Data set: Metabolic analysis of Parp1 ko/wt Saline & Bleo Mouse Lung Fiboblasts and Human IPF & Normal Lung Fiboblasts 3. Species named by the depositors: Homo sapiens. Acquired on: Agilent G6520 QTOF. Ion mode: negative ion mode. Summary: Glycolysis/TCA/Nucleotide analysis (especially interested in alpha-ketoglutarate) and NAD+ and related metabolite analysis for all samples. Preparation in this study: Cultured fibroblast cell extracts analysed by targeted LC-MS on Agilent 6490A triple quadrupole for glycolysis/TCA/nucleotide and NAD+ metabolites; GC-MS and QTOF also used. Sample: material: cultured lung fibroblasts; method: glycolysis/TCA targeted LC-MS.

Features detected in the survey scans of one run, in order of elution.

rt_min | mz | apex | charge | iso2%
7.58 | 347.010 | 7.5e2 | - | -
7.58 | 935.973 | 5.9e2 | - | -
7.60 | 171.101 | 1.2e3 | - | -
7.60 | 299.001 | 8.5e2 | - | -
7.60 | 152.935 | 8.2e2 | - | -
7.60 | 174.991 | 6.0e2 | - | -
7.60 | 469.945 | 5.5e2 | - | -
7.61 | 682.594 | 7.1e2 | - | -
7.61 | 225.078 | 5.6e2 | - | -
7.63 | 208.934 | 7.1e2 | - | -
7.63 | 387.017 | 6.4e2 | - | -
7.65 | 229.136 | 1.1e3 | - | -
7.65 | 274.052 | 8.2e2 | - | -
7.65 | 271.087 | 7.2e2 | - | -
7.65 | 785.977 | 7.0e2 | - | -
7.65 | 269.246 | 6.4e2 | - | -
7.65 | 984.995 | 6.3e2 | - | -
7.65 | 311.164 | 6.2e2 | - | -
7.65 | 346.086 | 5.6e2 | - | -
7.66 | 183.004 | 8.5e2 | - | -
7.66 | 324.109 | 8.4e2 | - | -
7.66 | 199.170 | 7.3e2 | - | -
7.66 | 209.075 | 5.7e2 | - | -
7.70 | 173.112 | 8.1e2 | - | -
7.71 | 171.016 | 7.7e2 | - | -
7.71 | 325.102 | 6.0e2 | - | -
7.73 | 684.600 | 7.6e2 | - | -
7.73 | 223.020 | 7.5e2 | - | -
7.73 | 201.036 | 6.7e2 | - | -
7.73 | 280.981 | 5.8e2 | - | -
7.75 | 289.101 | 1.1e3 | - | -
7.75 | 999.018 | 9.1e2 | - | -
7.75 | 989.006 | 5.9e2 | - | -
7.76 | 885.555 | 6.6e2 | - | -
7.76 | 242.176 | 5.8e2 | - | -
7.80 | 174.054 | 6.1e2 | - | -
7.81 | 208.071 | 1.4e3 | - | -
7.81 | 324.107 | 8.5e2 | - | -
7.81 | 286.100 | 8.1e2 | - | -
7.85 | 715.972 | 1.3e3 | - | -
7.85 | 897.021 | 1.0e3 | - | -
7.85 | 994.027 | 6.9e2 | - | -
7.85 | 130.992 | 6.6e2 | - | -
7.85 | 828.985 | 6.4e2 | - | -
7.85 | 1034.991 | 6.3e2 | - | -
7.85 | 274.053 | 6.2e2 | - | -
7.86 | 263.054 | 7.9e2 | - | -
7.86 | 387.013 | 7.6e2 | - | -
7.86 | 968.999 | 7.2e2 | - | -
7.86 | 984.996 | 5.7e2 | - | -
7.86 | 866.002 | 5.6e2 | - | -
7.88 | 150.932 | 8.3e2 | - | -
7.90 | 174.989 | 7.4e2 | - | -
7.90 | 136.888 | 6.3e2 | - | -
7.91 | 154.946 | 1.3e3 | - | -
7.91 | 136.027 | 6.9e2 | - | -
7.91 | 346.083 | 6.5e2 | - | -
7.93 | 204.980 | 7.9e2 | - | -
7.93 | 168.029 | 5.9e2 | - | -
7.95 | 230.985 | 8.3e2 | - | -
7.96 | 151.042 | 1.1e3 | - | -
7.96 | 185.117 | 9.9e2 | - | -
7.96 | 209.070 | 7.5e2 | - | -
7.96 | 211.061 | 6.4e2 | - | -
7.98 | 113.022 | 8.5e2 | - | -
7.98 | 167.974 | 6.0e2 | - | -
8.00 | 347.006 | 5.8e2 | - | -
8.01 | 351.033 | 1.2e3 | - | -
8.01 | 173.112 | 1.1e3 | - | -
8.01 | 242.171 | 7.5e2 | - | -
8.01 | 129.158 | 7.1e2 | - | -
8.01 | 757.980 | 6.2e2 | - | -
8.03 | 152.931 | 7.0e2 | - | -
8.03 | 131.061 | 6.4e2 | - | -
8.05 | 1007.998 | 1.1e3 | 1 | -
8.05 | 303.049 | 6.6e2 | - | -
8.05 | 709.937 | 5.7e2 | - | -
8.06 | 884.006 | 1.0e3 | - | -
8.06 | 796.020 | 9.9e2 | - | -
8.06 | 858.975 | 7.4e2 | - | -
8.06 | 199.156 | 6.8e2 | - | -
8.06 | 187.098 | 6.1e2 | - | -
8.10 | 305.021 | 8.6e2 | - | -
8.13 | 361.077 | 6.4e2 | - | -
8.13 | 519.180 | 5.7e2 | - | -
8.13 | 233.151 | 5.6e2 | - | -
8.15 | 299.002 | 8.4e2 | - | -
8.15 | 181.072 | 8.1e2 | - | -
8.15 | 225.075 | 7.6e2 | - | -
8.15 | 127.088 | 6.9e2 | - | -
8.15 | 361.082 | 6.7e2 | - | -
8.15 | 223.020 | 6.3e2 | - | -
8.16 | 603.958 | 8.6e2 | - | -
8.16 | 347.010 | 7.0e2 | - | -
8.18 | 176.988 | 1.2e3 | - | -
8.18 | 151.044 | 7.8e2 | - | -
8.18 | 228.123 | 6.4e2 | - | -
8.18 | 165.076 | 6.3e2 | - | -
8.18 | 657.275 | 6.2e2 | - | -
8.18 | 985.004 | 6.2e2 | - | -
8.18 | 1051.069 | 5.8e2 | - | -
8.20 | 365.070 | 1.4e3 | - | -
8.20 | 346.088 | 1.2e3 | 1 | -
8.20 | 386.102 | 9.2e2 | - | -
8.20 | 303.050 | 8.8e2 | - | -
8.20 | 499.291 | 6.3e2 | - | -
8.20 | 209.067 | 5.9e2 | - | -
8.21 | 617.231 | 6.6e2 | - | -
8.25 | 392.184 | 1.5e3 | - | -
8.25 | 603.955 | 8.1e2 | - | -
8.25 | 243.173 | 7.3e2 | - | -
8.25 | 357.933 | 6.7e2 | - | -
8.26 | 185.115 | 8.1e2 | - | -
8.26 | 367.065 | 6.6e2 | - | -
8.26 | 185.151 | 5.6e2 | - | -
8.30 | 270.206 | 1.5e3 | - | -
8.30 | 233.094 | 1.2e3 | - | -
8.30 | 664.416 | 1.1e3 | - | -
8.31 | 608.355 | 6.6e2 | - | -
8.33 | 154.946 | 1.2e3 | - | -
8.35 | 270.209 | 1.3e3 | - | -
8.35 | 347.004 | 6.1e2 | - | -
8.35 | 469.942 | 6.0e2 | - | -
8.36 | 693.971 | 1.2e3 | - | -
8.36 | 780.021 | 1.2e3 | - | -
8.36 | 1007.999 | 9.7e2 | - | -
8.36 | 269.247 | 8.2e2 | - | -
8.36 | 481.961 | 8.2e2 | - | -
8.36 | 387.015 | 6.0e2 | - | -
8.36 | 968.994 | 5.8e2 | - | -
8.38 | 357.931 | 8.3e2 | - | -
8.38 | 187.061 | 7.9e2 | - | -
8.40 | 571.288 | 1.2e3 | - | -
8.40 | 223.017 | 7.0e2 | - | -
8.40 | 994.029 | 6.2e2 | - | -
8.41 | 351.215 | 7.3e2 | - | -
8.41 | 864.575 | 6.2e2 | - | -
8.43 | 185.118 | 1.3e3 | - | -
8.43 | 862.556 | 6.1e2 | - | -
8.45 | 305.029 | 1.1e3 | - | -
8.45 | 271.085 | 7.5e2 | - | -
8.45 | 203.084 | 6.8e2 | - | -
8.45 | 215.165 | 6.7e2 | - | -
8.46 | 130.056 | 1.5e3 | - | -
8.46 | 709.932 | 6.2e2 | - | -
8.48 | 832.510 | 1.2e3 | 1 | -
8.48 | 159.101 | 1.1e3 | - | -
8.48 | 174.057 | 8.5e2 | - | -
8.48 | 303.232 | 7.7e2 | - | -
8.48 | 1036.056 | 7.0e2 | - | -
8.48 | 340.995 | 6.5e2 | - | -
8.48 | 840.000 | 6.0e2 | - | -
8.48 | 593.978 | 5.6e2 | - | -
8.50 | 815.557 | 1.1e3 | - | -
8.50 | 828.985 | 7.9e2 | - | -
8.50 | 223.020 | 6.8e2 | - | -
8.50 | 826.553 | 6.5e2 | - | -
8.50 | 215.159 | 6.4e2 | - | -
8.50 | 604.326 | 5.7e2 | - | -
8.51 | 820.515 | 8.3e2 | - | -
8.51 | 158.085 | 5.5e2 | - | -
8.53 | 315.177 | 9.5e2 | - | -
8.53 | 822.526 | 8.6e2 | - | -
8.53 | 199.167 | 8.5e2 | - | -
8.53 | 388.821 | 6.7e2 | - | -
8.53 | 390.815 | 6.2e2 | - | -
8.53 | 842.585 | 5.8e2 | - | -
8.54 | 279.230 | 8.7e2 | - | -
8.54 | 999.018 | 6.6e2 | - | -
8.54 | 968.995 | 5.7e2 | - | -
8.56 | 123.044 | 5.5e2 | - | -
8.58 | 796.514 | 1.5e3 | 1 | -
8.58 | 791.552 | 1.4e3 | - | -
8.58 | 174.061 | 1.1e3 | - | -
8.58 | 173.108 | 1.0e3 | - | -
8.58 | 798.524 | 8.6e2 | 1 | -
8.58 | 157.048 | 8.3e2 | - | -
8.58 | 168.076 | 6.8e2 | - | -
8.58 | 149.059 | 6.2e2 | - | -
8.60 | 201.146 | 7.5e2 | - | -
8.60 | 177.042 | 6.7e2 | - | -
8.61 | 164.036 | 1.1e3 | - | -
8.61 | 271.086 | 7.9e2 | - | -
8.61 | 994.029 | 7.4e2 | - | -
8.63 | 982.284 | 7.1e2 | - | -
8.63 | 799.531 | 6.0e2 | - | -
8.64 | 176.987 | 9.1e2 | - | -
8.64 | 209.069 | 5.9e2 | - | -
8.66 | 235.179 | 1.4e3 | - | -
8.66 | 208.071 | 1.2e3 | - | -
8.66 | 269.242 | 8.3e2 | - | -
8.66 | 183.004 | 7.3e2 | - | -
8.66 | 116.018 | 7.1e2 | - | -
8.66 | 194.055 | 5.8e2 | - | -
8.68 | 170.082 | 9.1e2 | - | -
8.68 | 800.541 | 6.4e2 | - | -
8.69 | 343.087 | 8.3e2 | - | -
8.71 | 278.153 | 8.3e2 | - | -
8.74 | 372.062 | 7.8e2 | - | -
8.74 | 303.229 | 6.4e2 | - | -
